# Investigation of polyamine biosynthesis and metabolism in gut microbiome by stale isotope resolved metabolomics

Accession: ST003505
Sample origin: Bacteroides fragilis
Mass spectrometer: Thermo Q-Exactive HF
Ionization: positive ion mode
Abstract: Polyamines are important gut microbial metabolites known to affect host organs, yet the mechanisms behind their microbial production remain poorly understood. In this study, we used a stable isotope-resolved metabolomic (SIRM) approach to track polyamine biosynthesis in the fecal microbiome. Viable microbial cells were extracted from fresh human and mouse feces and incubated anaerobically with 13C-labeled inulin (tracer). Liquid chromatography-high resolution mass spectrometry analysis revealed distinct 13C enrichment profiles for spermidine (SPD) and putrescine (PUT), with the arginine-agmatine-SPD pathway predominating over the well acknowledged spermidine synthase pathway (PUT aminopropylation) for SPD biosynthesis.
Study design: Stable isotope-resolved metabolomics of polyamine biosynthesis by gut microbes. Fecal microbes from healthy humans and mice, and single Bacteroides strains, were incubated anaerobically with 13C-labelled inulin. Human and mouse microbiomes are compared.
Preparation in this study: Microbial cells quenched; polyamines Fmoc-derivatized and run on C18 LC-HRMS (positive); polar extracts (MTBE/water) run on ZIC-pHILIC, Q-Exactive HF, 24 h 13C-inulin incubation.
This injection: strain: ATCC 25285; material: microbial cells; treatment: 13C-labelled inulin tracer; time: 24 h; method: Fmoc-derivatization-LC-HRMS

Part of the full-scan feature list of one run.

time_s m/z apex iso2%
34 141.9588 2.5e7 -
34 99.5127 1.1e7 -
34 113.9640 4.1e7 -
34 98.5125 3.1e7 -
34 158.9615 2.3e7 -
34 130.9666 1.8e7 -
38 120.0239 2.3e7 -
38 143.0397 1.5e7 -
38 130.0082 1.2e7 -
38 102.0135 9.1e6 -
40 98.5125 1.2e7 -
42 130.0081 1.3e7 1
43 158.0030 2.3e7 -
52 158.9641 3.4e7 -
54 226.9514 2.1e8 1
54 430.9139 6.4e7 3
54 90.9772 4.0e7 1
54 158.9642 3.9e7 -
54 634.8759 3.2e7 4
54 736.8569 1.2e7 -
54 294.9390 1.2e7 2
55 362.9263 4.8e7 2
55 838.8381 2.3e7 4
55 804.8443 9.3e6 -
55 104.1074 4.4e7 -
55 498.9013 3.8e7 3
55 702.8633 3.6e7 5
55 566.8887 3.3e7 4
55 770.8506 3.0e7 4
55 906.8255 1.2e7 5
59 254.1613 1.4e7 -
59 499.9355 1.1e7 -
59 431.9481 9.7e6 -
60 295.9732 4.1e7 2
61 159.9982 3.9e8 -
61 364.9947 2.4e7 2
61 159.0279 1.0e7 -
62 86.0970 1.7e7 -
63 297.0073 5.8e7 1
64 159.9982 4.0e8 -
64 571.0251 3.9e7 4
64 708.0339 1.2e7 -
64 845.0431 8.3e6 -
65 166.0864 1.2e8 -
65 175.9722 1.4e7 -
66 132.1021 8.1e7 -
66 434.0163 4.8e7 -
66 86.0970 2.8e7 -
66 357.2147 8.7e6 -
66 120.0811 1.0e8 -
66 334.1552 2.7e7 3
66 263.1393 2.3e7 -
66 378.1451 1.1e7 -
66 430.2439 1.1e7 -
66 316.2121 9.8e6 -
67 229.1549 1.4e7 -
68 188.0708 3.0e7 -
68 166.0864 1.3e8 -
68 86.0970 2.6e7 -
69 205.0974 2.1e7 -
69 169.0973 1.5e7 -
69 529.0374 9.9e6 -
70 155.0816 2.8e7 -
72 197.1287 1.4e7 -
74 273.0299 9.0e6 -
77 255.0194 1.2e7 -
77 86.0970 9.5e6 -
85 227.0245 1.2e7 -
85 199.0296 9.8e6 -
86 116.0346 9.3e6 -
89 130.0082 8.7e6 -
91 120.0239 1.8e7 -
95 120.0811 1.0e7 -
98 130.0081 1.1e7 -
100 158.0030 2.9e7 -
104 181.0649 1.3e7 -
104 130.0081 1.2e7 -
104 102.0135 8.7e6 -
106 130.0081 1.2e7 -
114 130.0081 1.3e7 -
114 102.0135 9.1e6 -
114 158.0030 2.9e7 -
114 120.0239 2.2e7 -
118 158.0030 3.0e7 -
121 120.0239 2.4e7 -
121 102.0135 9.4e6 -
122 130.0081 1.3e7 -
128 130.0081 1.3e7 -
128 102.0135 8.8e6 -
130 158.0030 3.0e7 -
131 120.0239 2.4e7 -
131 130.0081 1.4e7 -
131 102.0135 9.4e6 -
135 130.0081 1.4e7 -
138 130.0081 1.3e7 -
141 120.0239 2.2e7 -
144 102.0135 8.7e6 -
147 120.0239 2.4e7 -
147 130.0082 1.3e7 -
147 102.0135 9.0e6 -
153 102.0135 9.2e6 -
157 120.0239 2.3e7 -
157 130.0081 1.4e7 -
161 158.0030 3.2e7 -
168 102.0135 9.1e6 -
174 130.0081 1.4e7 -
177 120.0239 2.6e7 -
177 102.0135 1.0e7 -
183 130.0081 1.3e7 -
187 102.0135 8.7e6 -
193 158.0030 3.2e7 -
200 130.0081 1.3e7 -
200 197.1286 1.2e7 1
200 102.0135 8.8e6 -
204 120.0239 2.4e7 -
204 130.0081 1.3e7 -
204 102.0135 9.6e6 -
211 130.0081 1.3e7 -
211 102.0135 9.5e6 -
214 158.0030 3.2e7 -
220 227.1392 9.8e6 -
221 130.0081 1.3e7 -
222 102.0135 9.7e6 -
228 130.0081 1.3e7 -
230 185.1286 1.2e7 -
231 120.0239 2.3e7 -
232 102.0135 9.7e6 -
235 102.0135 9.6e6 -
239 130.0081 1.2e7 -
247 130.0081 1.0e7 -
247 102.0135 9.0e6 -
250 130.0081 1.1e7 -
251 102.0135 9.1e6 -
255 102.0135 8.6e6 -
257 130.0081 1.1e7 -
264 102.0135 9.5e6 -
264 211.1442 7.4e7 -
264 130.0081 1.1e7 -
269 102.0135 8.5e6 -
271 130.0082 1.1e7 -
271 430.2438 1.7e7 4
271 102.0135 9.0e6 -
276 102.0135 8.7e6 -
279 130.0081 1.1e7 -
279 102.0135 8.5e6 -
286 130.0081 1.1e7 -
289 102.0135 8.7e6 -
295 245.1286 8.7e7 1
295 102.0135 8.6e6 -
301 102.0135 9.5e6 -
306 213.1599 2.1e7 -
310 130.0081 1.1e7 -
311 102.0135 9.5e6 -
317 90.5264 9.7e6 -
321 120.0239 1.7e7 -
321 130.0082 1.0e7 -
321 102.0135 9.1e6 -
323 130.0081 9.8e6 -
325 90.5264 1.0e7 -
325 214.0500 1.3e7 -
326 378.1450 3.8e7 3
328 120.0239 1.6e7 -
331 90.5264 8.3e6 -
331 99.5316 8.9e6 -
335 334.1549 1.9e8 2
336 248.0499 2.1e7 -
337 99.5316 9.5e6 -
337 90.5264 9.0e6 -
338 311.1754 2.8e7 2
338 130.0081 8.4e6 -
339 338.0967 9.6e6 3
343 130.0081 8.8e6 -
347 90.5264 9.4e6 -
347 120.0239 1.6e7 -
348 325.1912 3.6e7 3
348 158.0030 3.3e7 -
351 130.0081 1.1e7 -
353 353.1973 2.8e7 -
353 102.0135 9.2e6 -
354 227.1755 1.1e7 -
354 264.2324 9.7e6 -
356 255.0653 1.9e7 2
357 102.0135 9.0e6 -
360 257.0809 2.3e7 1
360 102.0135 9.6e6 -
363 130.0081 1.0e7 -
363 120.0239 1.7e7 -
368 398.3420 9.9e6 4
372 102.0135 1.0e7 -
373 130.0082 1.1e7 -
373 99.5316 1.1e7 -
374 158.0030 3.2e7 -
379 90.5264 1.2e7 -
379 102.0135 9.7e6 -
381 99.5316 9.6e6 -
387 102.0135 8.9e6 -
389 99.5316 1.0e7 -
390 102.0135 9.1e6 -
397 130.0081 9.2e6 -
400 143.0397 3.4e7 -
400 90.5264 1.1e7 -
400 130.0081 1.0e7 -
403 120.0239 1.4e7 -
403 190.0864 9.0e6 -
407 274.2741 1.1e8 -
407 271.0603 2.1e7 -
407 130.0082 9.5e6 -
407 102.0135 8.7e6 -
408 158.0030 2.9e7 -
408 90.5264 1.1e7 -
409 318.3005 3.8e7 3
411 130.0081 8.6e6 -
413 99.5316 1.1e7 -
416 398.1713 3.0e7 4
421 388.1214 4.8e7 2
421 258.2430 2.6e7 8
421 90.5264 1.1e7 -
424 434.1713 5.4e7 5
424 99.5316 1.1e7 -
428 288.2898 6.3e7 2
430 656.2572 4.6e7 27
430 408.1919 1.9e7 -
430 347.6058 1.3e7 -
430 363.6140 9.4e6 4
435 99.5316 1.1e7 -
439 397.1760 8.3e6 -
440 311.1391 1.5e7 3
444 422.2076 3.4e7 4
444 90.5264 1.2e7 -
446 272.2585 2.0e7 24
450 354.1813 3.6e7 3
450 120.0239 9.3e6 -
452 302.3054 5.4e7 2
455 346.3317 1.5e7 3
455 90.5264 1.2e7 -
456 359.1139 1.0e7 -
463 286.2739 4.6e8 -
463 298.2741 1.9e7 26
466 287.2774 9.2e7 -
466 288.2807 6.8e7 11
466 330.3003 2.9e7 16
469 284.1282 1.5e7 -
471 395.1602 1.3e7 -
472 316.3211 3.7e7 2
472 641.3795 2.2e7 24
472 358.1298 1.8e7 7
472 638.4527 1.6e7 -
472 337.1546 7.3e7 2
472 115.0869 1.1e7 -
475 115.0869 2.0e7 -
475 178.0347 2.7e7 -
475 378.0948 2.0e7 3
475 116.0345 1.3e7 -
475 78.0192 1.2e7 -
476 373.1395 1.9e7 -
477 448.2231 1.1e8 -
477 356.1128 8.0e7 3
477 552.6392 2.3e7 -
477 711.2184 9.6e6 16
477 375.1680 8.1e7 11
477 252.1343 2.4e7 -
478 115.0869 2.6e7 -
478 705.3646 1.2e7 32
478 114.0917 1.1e7 -
479 353.1859 6.2e8 13
479 157.0973 1.8e8 9
479 131.1181 2.3e7 9
479 391.1418 1.1e7 -
479 727.3465 1.1e7 32
480 78.0193 9.9e6 -
481 450.2394 3.0e7 6
482 116.0345 9.0e6 -
483 457.1872 2.6e7 -
483 270.2792 2.2e7 -
486 203.0598 1.3e7 -
486 86.0606 5.2e7 -
489 652.4683 1.6e7 51
489 87.0446 2.3e7 -
490 508.1797 1.3e7 -
491 300.2897 2.4e8 25
491 625.4210 5.9e7 -
491 675.2280 2.8e7 10
491 211.0867 2.2e7 -
491 627.4277 1.9e7 18
491 457.1723 9.5e6 -
491 304.3032 9.4e6 -
492 651.2699 2.9e7 11
493 348.1206 1.3e8 -
493 364.0951 2.1e7 -
493 130.0500 1.0e7 -
494 326.1386 6.2e8 3
494 86.0606 2.1e8 -
494 104.0710 1.5e8 -
494 148.0605 1.3e8 -
494 435.1915 7.7e7 5
494 282.1489 4.6e7 -
494 178.0778 3.1e7 -
494 87.0446 2.9e7 -
494 507.6780 1.8e7 -
494 421.6410 1.5e7 -
494 345.1122 1.3e7 -
494 302.0938 1.1e7 -
494 179.0855 2.2e9 1
494 330.3366 1.1e8 2
494 689.2168 1.8e7 -
495 378.6226 1.2e7 -
496 262.0838 9.8e6 -
497 473.2183 1.7e7 -
498 374.3628 2.3e7 -
498 134.0448 1.4e7 -
498 389.1835 1.9e8 12
498 171.1129 1.8e8 10
498 405.1576 2.5e7 -
498 129.1024 2.1e7 -
498 179.0929 1.0e7 -
499 367.2016 1.1e9 13
499 145.1336 3.1e7 10
499 733.3956 1.6e7 31
499 666.4838 1.4e7 44
499 756.3809 9.2e6 -
499 181.0649 8.9e6 -
501 90.0555 4.2e7 -
502 312.1230 2.7e7 -
502 755.3777 1.9e7 -
502 134.0449 2.2e7 -
502 498.2389 1.5e7 9
502 493.6623 1.2e7 -
502 486.6546 1.1e7 -
503 334.1050 2.1e7 -
503 104.0710 2.9e7 -
506 90.0556 2.4e7 -
507 356.3524 8.7e6 -
508 464.2547 5.4e7 6
508 284.2949 1.4e7 13
508 443.1602 1.0e7 -
508 414.6332 8.8e6 -
510 680.4998 2.0e7 36
510 90.0555 1.6e7 -
511 314.3054 1.3e8 18
512 295.0861 9.7e6 -
516 114.0553 1.5e7 -
517 308.0938 8.9e6 -
519 209.0598 1.6e7 -
519 651.4368 1.2e7 32
521 357.6139 8.5e6 -
522 360.1206 1.4e8 -
522 694.2433 3.9e7 -
522 376.0948 3.0e7 -
522 525.6780 2.4e7 -
522 697.2520 1.7e7 10
522 294.1488 3.1e7 3
522 699.2279 1.2e7 -
523 116.0709 2.9e8 -
523 114.0553 7.0e7 1
523 338.1385 6.6e8 3
523 160.0605 2.7e8 1
523 357.1121 2.0e7 -
523 179.0820 1.1e7 -
524 361.1240 3.1e7 -
524 713.2170 1.4e7 -
525 117.0745 1.5e7 -
526 351.1703 3.3e7 -
526 298.3105 1.2e7 10
526 218.0651 1.7e7 -
528 104.0710 9.2e6 -
529 185.1286 1.2e7 -
529 381.2173 7.7e7 5
529 403.1993 3.3e7 5
530 104.0710 1.0e7 -
532 197.0598 7.6e7 1
535 329.2224 1.1e7 -
538 358.3680 6.7e7 3
538 437.2073 1.2e7 4
538 195.0806 4.3e7 1
538 285.5831 8.8e6 -
540 239.0704 1.1e7 -
540 402.3944 1.4e7 4
542 90.5264 8.8e6 -
542 376.2596 8.8e6 3
544 133.0319 1.5e7 -
547 372.1264 1.8e8 4
547 150.0584 8.3e7 5
547 133.0319 2.0e7 5
547 394.1085 1.4e7 4
547 391.0998 1.1e7 -
547 226.0536 9.4e6 -
548 194.0483 1.0e7 -
549 440.4099 5.2e7 5
552 453.1675 1.9e7 -
552 752.3652 1.3e7 -
552 544.6874 8.8e6 -
553 415.2115 1.2e8 5
553 431.1603 1.1e7 4
554 194.1177 2.8e7 -
554 432.2382 1.5e7 -
554 698.2745 1.4e7 -
554 679.3012 1.1e7 13
555 116.0709 4.6e7 -
555 528.7014 1.9e7 -
555 98.0605 1.0e7 -
